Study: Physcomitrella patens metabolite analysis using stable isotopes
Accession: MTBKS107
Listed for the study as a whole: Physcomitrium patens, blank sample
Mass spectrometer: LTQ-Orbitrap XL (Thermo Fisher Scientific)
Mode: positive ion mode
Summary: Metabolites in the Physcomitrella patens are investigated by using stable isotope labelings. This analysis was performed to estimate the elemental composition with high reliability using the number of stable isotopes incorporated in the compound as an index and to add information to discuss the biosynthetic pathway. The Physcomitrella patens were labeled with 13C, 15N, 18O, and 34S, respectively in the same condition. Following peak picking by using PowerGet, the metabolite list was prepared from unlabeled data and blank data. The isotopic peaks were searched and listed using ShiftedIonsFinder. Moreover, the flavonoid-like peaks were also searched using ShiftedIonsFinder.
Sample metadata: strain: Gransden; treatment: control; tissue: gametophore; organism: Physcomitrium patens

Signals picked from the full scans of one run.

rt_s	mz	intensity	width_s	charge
420	177.039	5.7e6	6	1
420	339.092	3.7e6	8	1
420	356.119	3.1e6	11	1
420	281.627	2.8e6	8	2
420	291.130	1.6e6	8	1
420	501.145	1.4e6	8	1
420	305.146	1.2e6	8	1
420	277.103	6.8e5	8	-
420	694.204	6.5e5	6	-
420	518.172	6.5e5	11	-
420	348.070	5.5e5	8	-
420	663.198	5.0e5	8	1
420	124.039	2.9e5	8	-
420	141.018	2.7e5	6	-
420	825.251	2.6e5	6	-
420	434.188	2.5e5	8	1
420	332.562	2.0e5	8	-
420	146.092	1.9e5	6	-
420	346.650	1.9e5	6	-
420	664.117	1.7e5	8	-
420	130.097	1.7e5	8	-
422	660.047	2.1e5	6	-
422	526.025	1.6e5	8	-
422	476.126	1.5e5	8	2
425	307.083	1.0e6	13	2
425	321.962	9.7e5	9	-
425	456.171	5.7e5	9	1
425	172.977	4.2e5	9	1
425	233.946	4.0e5	9	-
425	186.956	2.3e5	9	-
425	274.972	1.6e5	9	-
427	118.086	5.6e6	12	1
427	293.008	1.7e5	19	1
427	322.970	1.6e5	34	1
432	406.146	1.9e5	14	1
434	391.284	1.9e5	844	1
436	360.150	4.3e5	35	-
436	229.975	2.3e5	69	-
484	118.086	2.5e5	18	1
528	141.959	1.4e5	55	-
539	210.061	1.4e5	13	1
574	141.959	1.4e5	44	1
590	177.039	1.9e6	10	1
590	694.204	3.1e5	7	-
590	291.130	2.7e5	7	1
590	677.177	2.4e5	7	-
590	348.070	2.1e5	9	-
590	217.523	1.7e5	9	2
592	356.119	1.7e6	12	1
592	339.092	1.2e6	9	1
592	281.627	9.0e5	9	2
592	518.172	4.9e5	9	1
592	238.074	4.6e5	15	1
592	501.145	4.5e5	9	1
592	150.058	2.0e5	7	-
592	1153.388	1.7e5	9	1
592	256.066	1.5e5	9	-
592	434.188	1.4e5	7	1
604	346.148	2.0e5	13	2
607	210.061	5.1e5	15	1
607	193.034	1.9e5	15	1
612	186.956	2.6e5	10	1
646	130.050	3.1e5	8	1
652	130.050	2.9e5	16	1
654	300.129	2.5e5	16	1
673	307.083	5.9e5	16	2
673	186.956	1.7e5	26	1
715	182.985	1.4e5	18	-
717	182.081	2.3e5	8	1
722	132.102	6.1e5	10	1
722	182.081	4.9e5	10	1
722	276.101	1.5e5	23	1
727	132.102	1.1e6	10	1
734	138.091	9.6e5	16	1
736	138.091	1.0e6	11	1
741	373.263	2.1e5	16	1
741	187.135	2.0e5	16	2
748	182.985	1.6e5	34	1
753	132.102	2.3e6	13	1
753	138.091	3.7e5	16	-
755	132.102	2.1e6	13	1
757	138.091	2.0e6	11	1
759	138.091	2.3e6	8	1
759	121.065	1.2e6	11	1
759	212.125	1.8e5	11	2
761	121.065	7.5e5	6	1
766	186.956	1.7e5	51	-
771	367.117	2.2e5	12	1
771	187.135	1.8e5	10	2
778	172.157	1.1e6	9	2
778	343.307	6.5e5	12	1
788	279.004	1.8e5	43	-
792	172.157	9.6e5	9	2
797	288.192	2.2e5	12	1
799	306.101	2.4e5	10	1
802	182.985	1.6e5	42	1
804	348.129	1.7e5	15	1
809	232.980	1.2e6	52	1
812	430.134	5.0e5	14	1
818	188.141	5.6e6	10	1
818	375.275	2.4e6	19	1
818	163.152	1.4e5	8	-
828	188.141	4.5e6	7	2
830	494.198	2.1e5	11	1
833	298.150	2.8e5	11	1
835	357.322	1.5e6	16	1
837	648.272	4.3e5	9	1
840	179.666	1.1e6	9	1
842	179.165	5.2e6	16	2
844	163.152	4.7e6	7	-
844	325.296	4.2e6	19	1
845	247.129	1.1e6	9	1
847	328.160	1.9e5	10	1
852	163.152	5.8e6	16	2
854	298.150	4.5e5	12	1
858	119.070	1.9e5	12	1
863	442.138	2.6e5	10	1
863	179.138	1.5e5	15	-
881	166.086	1.9e5	12	-
883	211.573	1.7e5	10	2
886	186.956	2.4e5	36	-
886	120.081	1.9e5	5	-
890	166.083	1.7e5	10	1
891	166.086	8.4e6	10	1
891	195.149	7.3e6	13	2
891	167.090	8.1e5	10	1
891	120.081	7.3e5	8	1
891	382.171	4.6e5	8	1
891	276.108	3.7e5	10	1
891	441.187	2.1e5	8	1
893	389.291	3.4e6	15	1
893	204.127	1.0e6	15	2
894	407.248	4.8e5	15	1
894	172.128	1.6e5	13	2
902	311.124	5.0e5	10	1
908	210.160	4.4e5	8	1
908	376.171	3.4e5	9	1
908	339.320	1.8e5	17	1
908	170.152	1.5e5	13	2
910	170.156	3.7e5	13	2
910	170.165	2.3e5	14	2
910	339.304	2.0e5	14	1
911	170.159	3.5e7	6	2
911	252.207	4.7e5	14	1
911	280.238	4.4e5	14	1
913	339.312	3.2e7	13	1
914	392.101	1.9e5	10	1
917	195.149	7.7e6	11	2
917	389.291	3.1e6	13	1
919	170.658	1.7e5	10	-
922	505.214	1.5e5	10	1
924	170.661	1.3e6	9	-
928	186.956	2.4e5	10	-
928	418.080	1.9e5	10	1
930	208.655	2.4e5	9	2
943	754.288	4.0e5	10	1
943	186.956	3.0e5	20	-
947	392.101	2.6e6	10	1
947	267.134	3.0e5	12	1
952	604.144	5.1e5	10	1
956	332.134	3.2e5	9	1
956	181.147	3.0e5	6	-
958	398.156	2.1e5	10	1
959	180.144	2.0e7	10	2
959	359.280	9.7e6	12	1
959	186.956	3.6e5	12	1
959	286.191	2.5e5	10	1
959	158.961	2.1e5	12	-
959	300.207	1.5e5	14	1
961	244.144	1.5e5	14	1
963	158.003	1.6e5	38	1
971	180.144	1.1e6	9	-
973	215.662	1.6e6	11	2
973	430.318	5.5e5	11	1
975	186.956	1.9e5	16	-
975	158.003	1.6e5	25	-
977	256.176	2.0e5	12	1
980	239.149	2.1e5	12	1
982	476.188	5.0e5	10	1
985	309.181	2.4e5	11	1
993	342.176	3.6e5	11	1
1001	196.130	4.8e5	12	2
1001	391.253	3.9e5	12	1
1001	384.150	2.9e5	12	1
1001	367.124	2.5e5	12	1
1001	158.003	1.6e5	21	-
1003	261.145	7.6e5	10	1
1003	180.144	3.3e5	9	2
1003	359.281	2.3e5	12	1
1003	186.956	1.9e5	12	-
1003	413.142	1.8e5	10	1
1012	186.956	7.5e5	7	1
1012	158.961	3.8e5	9	-
1012	227.983	2.7e5	7	-
1012	199.988	2.0e5	7	-
1012	111.020	1.7e5	7	-
1015	187.152	3.0e7	10	2
1015	373.296	1.7e7	11	1
1015	188.155	8.7e5	11	-
1015	244.144	2.9e5	11	1
